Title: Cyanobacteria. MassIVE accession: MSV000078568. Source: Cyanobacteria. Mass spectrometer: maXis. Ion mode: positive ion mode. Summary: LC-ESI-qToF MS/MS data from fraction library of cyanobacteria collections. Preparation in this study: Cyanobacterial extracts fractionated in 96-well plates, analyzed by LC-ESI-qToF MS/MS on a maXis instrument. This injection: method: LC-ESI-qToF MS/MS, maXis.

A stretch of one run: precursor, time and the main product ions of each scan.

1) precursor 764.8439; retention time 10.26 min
strong (>30%): 500.394
medium (5-30%): 226.950 236.149 482.383 483.393 501.396 502.397
weak (<5%): 133.936 158.963 162.116 174.071 247.204 333.947 430.944 484.393 673.540 760.612

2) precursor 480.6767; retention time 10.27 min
strong (>30%): 256.265 413.265
medium (5-30%): 105.071 131.846 150.867 242.283 243.287 256.295 257.267 260.129 267.140 272.703 301.178 325.195 340.359 346.958 364.881 377.226 410.353 413.212 413.382 414.266 439.328 447.763 463.370 465.531 478.501 479.100

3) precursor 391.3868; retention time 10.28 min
strong (>30%): 149.022
medium (5-30%): 109.102 150.025 151.033 167.032 168.031 184.888 195.124 252.870 265.202 348.186 349.063 384.241 389.244
weak (<5%): 254.868 389.308

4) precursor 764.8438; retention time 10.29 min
strong (>30%): 236.146 482.381 500.393 501.396
medium (5-30%): 158.963 226.948 237.151 480.509 483.388 502.400 511.252 674.533
weak (<5%): 162.116 200.131 231.143 292.944 372.341 396.319 480.550 484.392 493.893 498.893 500.263 500.325 603.380 646.372 761.599 761.733

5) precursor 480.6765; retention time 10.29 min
strong (>30%): 102.086 142.886 144.135 158.962 181.054 197.846 198.230 226.966 228.230 232.892 242.279 245.015 256.267 256.302 257.191 269.303 270.310 273.854 275.721 285.291 312.994 388.868 394.800 413.268 421.320 440.216 440.283 478.532

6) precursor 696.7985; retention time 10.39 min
strong (>30%): 460.400 461.399
medium (5-30%): 144.099 158.959 174.170 186.027 226.949 244.966 255.016 269.123 269.960 270.205 285.860 288.924 430.914 440.859 442.393 458.397 459.079 462.403 498.906 566.888 625.808 651.710 692.649 692.749 693.573 693.639

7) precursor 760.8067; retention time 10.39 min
strong (>30%): 236.149 482.387 500.395 673.533
medium (5-30%): 144.123 181.043 184.073 200.122 226.949 230.925 261.099 264.259 265.254 288.928 310.229 346.298 392.281 430.918 482.440 501.399 540.386 554.867 674.544 675.550 686.573 757.061 758.480 758.611

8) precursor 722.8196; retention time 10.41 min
strong (>30%): 226.953 460.399 685.433 719.500
medium (5-30%): 107.966 131.077 132.986 144.094 192.981 200.951 236.149 269.146 312.966 408.895 420.877 472.931 498.889 531.409 632.519 660.998 666.452 673.379 678.645 686.439 693.860 719.397 719.816 720.606

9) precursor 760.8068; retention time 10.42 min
strong (>30%): 500.396
medium (5-30%): 144.101 158.967 174.110 216.927 226.952 228.955 236.149 280.889 395.306 438.395 476.733 480.511 482.383 498.382 501.395 522.676 532.745 568.535 586.526 614.886 625.784 673.538 673.642 674.531 686.564 687.568 758.508

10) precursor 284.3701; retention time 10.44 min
strong (>30%): 97.100 98.096 118.987 129.986 140.962 141.070 141.934 149.855 158.075 165.160 195.099 200.030 205.130 206.120 216.928 217.077 233.902 241.290 242.054 243.148 243.900 245.873 247.167 261.890 263.284 270.330 279.937

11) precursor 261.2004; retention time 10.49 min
strong (>30%): 116.970 162.093 173.103 178.982 180.976 191.905 206.203 217.883 222.822 245.136 258.290 259.023 259.080 259.115 259.168 259.278

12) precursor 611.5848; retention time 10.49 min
strong (>30%): 115.110 137.118 153.092 163.151 185.054 226.952 270.977 283.258 321.125 336.925 359.224 378.892 381.231 438.302 453.795 477.180 547.128 566.878 576.746 576.880 582.401 591.514 602.305 608.412 608.940 609.389 609.445 609.495

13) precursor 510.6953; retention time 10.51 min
strong (>30%): 226.953 508.549 508.578
medium (5-30%): 158.962 165.134 173.148 193.194 193.928 194.122 254.283 256.263 265.188 284.298 286.312 306.887 310.885 362.945 372.161 413.260 444.799 453.778 464.269 492.554 493.544 507.313 507.371 507.813 509.185

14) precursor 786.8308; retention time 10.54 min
strong (>30%): 226.948 362.924 498.900 699.554 700.553 712.588 784.546
medium (5-30%): 109.102 142.953 205.124 252.878 294.932 388.845 395.321 417.297 418.325 424.221 437.191 477.177 507.136 514.908 524.821 561.750 657.611 686.424 701.553 701.665 702.562

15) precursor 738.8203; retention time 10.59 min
strong (>30%): 226.951 236.151 237.151 242.935 362.927 430.912 456.371 475.380 482.385 500.399 501.395 528.816 734.597 735.481 735.603 736.600
medium (5-30%): 135.002 144.103 164.922 265.970 294.941 373.324 474.377 502.399 566.889 611.929 674.437 735.547

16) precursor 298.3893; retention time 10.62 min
strong (>30%): 158.967 169.170 184.893 205.814 218.204 226.949 242.149 255.153 258.281 280.303 296.294

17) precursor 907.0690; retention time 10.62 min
strong (>30%): 226.952
medium (5-30%): 157.104 158.962 226.982 227.006 286.247 286.951 318.059 342.919 362.929 363.924 424.487 430.910 463.125 466.531 498.893 523.622 537.799 570.907 634.865 680.429 703.872 739.633 770.852 841.552 841.685 875.740 903.538

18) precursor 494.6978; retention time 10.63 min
strong (>30%): 226.951
medium (5-30%): 120.987 158.965 242.282 243.306 270.327 271.341 294.934 307.823 309.277 328.887 341.722 362.925 425.890 430.913 433.378 441.883 443.038 444.250 447.762 451.790 472.905 487.805 491.384 491.570 492.553 492.823 492.982

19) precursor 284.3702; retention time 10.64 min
strong (>30%): 111.119 114.092 198.123 217.086

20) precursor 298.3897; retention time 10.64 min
strong (>30%): 98.030 122.056 135.048 144.142 149.142 184.886 185.886 186.872 188.981 211.201 247.235 253.873 257.258 272.230 272.979 278.274

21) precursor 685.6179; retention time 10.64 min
strong (>30%): 226.950 474.412 683.436 685.621
medium (5-30%): 95.085 243.175 295.155 305.242 307.181 343.180 346.795 362.930 374.837 379.916 415.034 446.382 447.379 461.399 475.416 485.225 487.467 497.268 582.408 634.865 640.609 658.218 672.388 675.254

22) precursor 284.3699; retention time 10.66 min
strong (>30%): 189.047 197.972 207.130 216.916 268.295

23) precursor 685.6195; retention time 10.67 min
strong (>30%): 226.949 237.157 243.939 362.931 446.385 474.413 685.617
medium (5-30%): 158.970 162.124 177.158 182.895 200.954 263.103 339.288 414.969 424.893 425.037 438.490 456.835 461.407 475.418 476.426 481.961 545.361 549.038 551.741 599.395 664.831

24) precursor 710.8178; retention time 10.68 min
strong (>30%): 460.394 474.414
medium (5-30%): 162.113 197.119 200.127 219.219 226.948 235.138 236.146 370.416 375.882 399.221 437.170 442.871 446.382 448.386 474.380 475.384 475.419 476.414 477.816 496.267 508.068 663.443 687.110 707.478 708.495 709.021

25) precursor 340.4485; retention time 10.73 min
strong (>30%): 321.314 338.341
medium (5-30%): 66.993 97.100 108.971 116.104 117.958 135.048 155.201 170.152 207.216 216.151 240.082 262.148 283.097 301.174 303.301 315.102 318.303 319.735 319.870 322.316

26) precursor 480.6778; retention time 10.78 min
strong (>30%): 171.041 228.226 249.068 256.262 257.297 282.304 284.297 320.237 376.016 404.761 405.814 411.117 440.144 441.297
medium (5-30%): 149.054 197.094 226.947 232.130 273.337 285.301 286.303 343.135 345.206 350.710 402.107 410.280 446.348 478.450

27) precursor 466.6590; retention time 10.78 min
strong (>30%): 158.969 177.020 195.093 200.956 214.251 225.951 226.953 228.910 242.288 243.282 247.125 261.301 301.163 343.191 380.994 399.741 401.286 403.041 430.088 462.760 463.301 464.285 464.474 464.731

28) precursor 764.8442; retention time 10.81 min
strong (>30%): 236.147 482.382 500.395 501.393
medium (5-30%): 111.048 144.104 226.951 237.145 238.160 292.995 430.912 483.386 498.899 502.397 509.349 522.589 566.888 674.543 687.560 699.237 727.991 735.246 760.598 761.537 761.606 761.858 762.553 762.612

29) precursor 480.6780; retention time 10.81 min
strong (>30%): 229.237 254.286 441.296 470.947 478.233
medium (5-30%): 102.954 122.943 129.984 163.176 190.892 191.148 212.235 215.067 215.190 226.257 228.233 256.273 311.282 333.228 341.358 344.774 348.044 404.842 430.324 442.299 445.269 449.305 465.517

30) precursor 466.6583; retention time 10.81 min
strong (>30%): 127.148 129.984 200.243 203.784 208.001 215.953 226.955 239.152 242.289 243.250 259.895 265.963 270.313 275.160 299.010 329.241 334.140 344.856 376.831 383.173 400.876 427.135 463.755 464.278
medium (5-30%): 464.516

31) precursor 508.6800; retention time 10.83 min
strong (>30%): 107.966 133.088 166.084 184.887 232.753 240.030 242.289 243.284 254.280 256.266 257.266 262.903 266.262 284.294 286.312 341.848 356.890 357.071 393.157 404.874 439.140 441.287 451.455 453.784 471.409 492.549 506.418 506.577

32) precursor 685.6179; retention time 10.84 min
strong (>30%): 683.570
medium (5-30%): 136.035 138.029 188.052 226.949 264.124 280.973 346.806 385.764 397.327 400.387 401.317 402.317 412.371 430.291 447.385 447.914 474.417 478.425 541.387 567.054 575.343 597.818 617.401 636.557 644.435 683.436 685.618

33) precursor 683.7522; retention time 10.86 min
strong (>30%): 226.953 401.316 402.317 474.418
medium (5-30%): 179.100 216.919 229.079 235.117 236.156 263.139 278.238 312.839 373.333 385.318 446.384 447.401 447.982 462.402 476.434 495.274 570.937 597.341 613.339 634.265 656.521 664.450 666.576 681.416

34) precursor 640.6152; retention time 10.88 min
strong (>30%): 160.968 173.163 182.054 194.122 221.156 226.954 227.179 235.199 239.229 265.960 283.267 308.141 320.864 371.151 421.217 430.906 473.294 484.392 491.247 501.888 502.397 507.857 573.453 575.437 637.967 638.463 638.791 638.977

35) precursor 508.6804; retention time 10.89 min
strong (>30%): 180.177 216.907 226.948 240.263 254.281 255.283 283.329 284.291 286.312 287.311 306.892 313.363 326.340 340.355 356.987 361.789 368.400 371.180 374.267 394.764 441.292 453.796 469.376 492.555 500.045 501.394 506.330 507.158

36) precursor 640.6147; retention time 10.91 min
strong (>30%): 115.108 131.061 203.103 217.124 226.955 232.907 257.236 282.318 283.265 368.828 393.899 430.906 434.830 439.506 504.906 567.470 570.917 578.759 581.304 607.365 610.739 620.444 623.287 623.540 637.982 638.027 638.458 638.677

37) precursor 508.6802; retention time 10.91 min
strong (>30%): 112.048 158.962 200.201 223.140 226.948 255.286 256.261 256.295 257.264 270.326 282.315 284.293 285.291 285.322 306.895 324.101 371.163 398.338 441.105 441.218 441.290 442.324 443.868 469.811 471.784 492.546 493.565 506.410

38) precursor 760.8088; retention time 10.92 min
strong (>30%): 236.150 482.386 500.392
medium (5-30%): 158.968 162.108 184.886 216.933 219.154 226.952 235.947 239.115 288.922 320.266 362.920 388.852 391.276 398.223 403.174 420.875 472.355 483.379 495.571 501.399 506.298 523.613 673.533 674.553 691.450

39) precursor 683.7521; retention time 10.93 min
strong (>30%): 401.314 402.314 427.325 460.400 474.412 475.415
medium (5-30%): 109.065 144.102 158.961 216.114 223.093 226.953 242.928 325.264 331.157 387.301 403.323 428.336 429.194 430.923 496.278 610.877 613.343 662.437 669.492 681.229 681.655 683.758

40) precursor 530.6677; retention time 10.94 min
strong (>30%): 158.961 226.949 265.951 528.541
medium (5-30%): 128.952 177.092 216.922 227.953 247.207 250.185 310.833 321.168 357.146 364.797 371.263 391.132 395.223 398.361 443.265 456.257 459.365 463.279 471.785 496.829 499.921 528.268

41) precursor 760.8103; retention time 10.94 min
strong (>30%): 236.148 482.380 500.392 501.394 673.539
medium (5-30%): 158.962 162.106 218.916 226.953 284.812 352.891 362.926 378.908 395.310 420.879 424.668 438.398 488.880 492.338 522.617 556.866 624.844 629.348 674.540 686.555 753.470 757.018 757.526

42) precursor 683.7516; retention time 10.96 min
strong (>30%): 401.314 402.317 474.414
medium (5-30%): 144.103 158.969 226.948 271.161 363.066 388.845 394.804 403.322 405.342 427.327 428.333 475.422 528.817 532.043 549.327 572.463 613.340 637.475 641.455 663.461 664.451 672.703 680.461 681.615 682.190

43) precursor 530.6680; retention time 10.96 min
strong (>30%): 226.951
medium (5-30%): 158.962 188.098 227.969 243.945 265.957 275.867 279.288 283.832 292.920 298.917 308.228 337.802 352.810 361.801 362.922 363.163 383.422 389.343 404.922 412.347 430.898 466.222 505.247 515.409 528.345 528.540

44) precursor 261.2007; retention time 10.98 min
strong (>30%): 71.003 121.071 122.100 178.998 180.984 183.089 190.983 205.121 259.026 259.110 259.269

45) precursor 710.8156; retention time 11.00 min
strong (>30%): 427.329 474.413
medium (5-30%): 158.964 162.110 226.952 227.948 362.932 428.331 429.337 430.921 439.006 456.401 460.394 469.376 475.422 476.421 495.562 551.329 646.423 662.580 663.445 664.466 673.642 707.485 707.610 708.507 708.616 709.169

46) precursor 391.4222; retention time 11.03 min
strong (>30%): 215.187 219.219 222.096 224.095 252.876 253.875 266.272 324.858 335.662 368.822 388.323 389.227
medium (5-30%): 158.962 193.114 201.999 211.129 223.101 226.948 248.102 256.978 340.212 346.793 346.924 349.099 352.816 361.653 389.176 389.265

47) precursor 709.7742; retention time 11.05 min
strong (>30%): 427.329 474.417 475.417
medium (5-30%): 97.104 144.101 145.102 226.953 236.153 362.945 371.166 424.446 428.334 429.323 446.388 457.395 458.376 460.400 474.854 476.425 551.336 661.598 663.451 706.474 706.599 707.118 707.490 707.602 707.645

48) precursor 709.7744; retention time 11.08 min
strong (>30%): 427.328 428.334 474.414 475.419
medium (5-30%): 181.100 226.948 362.920 446.385 456.371 460.393 476.382 476.417 477.364 485.396 494.569 495.267 583.572 619.524 620.531 646.457 663.457 664.451 665.426 704.313 706.599 707.488 707.536 707.600

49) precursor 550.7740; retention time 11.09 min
strong (>30%): 508.541 548.604
medium (5-30%): 109.079 131.082 140.962 221.079 254.290 256.258 282.319 296.330 441.290 455.312 465.239 479.435 481.258 489.447 492.548 493.547 503.402 509.550 517.372 518.835 530.544 532.512 547.585 548.571 548.855 549.223

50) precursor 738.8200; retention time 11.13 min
strong (>30%): 158.965 226.949 226.979 362.926 430.908 456.361 474.383 482.377 500.394 501.403 735.494 735.850 736.537 736.647
medium (5-30%): 197.972 200.948 201.962 232.986 242.927 269.124 377.217 476.394 484.397 502.399 534.409 584.388 617.969 624.893

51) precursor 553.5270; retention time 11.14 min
strong (>30%): 508.544 550.627 551.627
medium (5-30%): 93.946 125.859 158.962 164.075 174.139 226.953 237.230 256.283 296.329 402.096 416.141 448.529 455.310 464.531 492.549 493.552 494.552 508.270 509.550 519.306 549.570 550.503 550.732 551.031 551.353
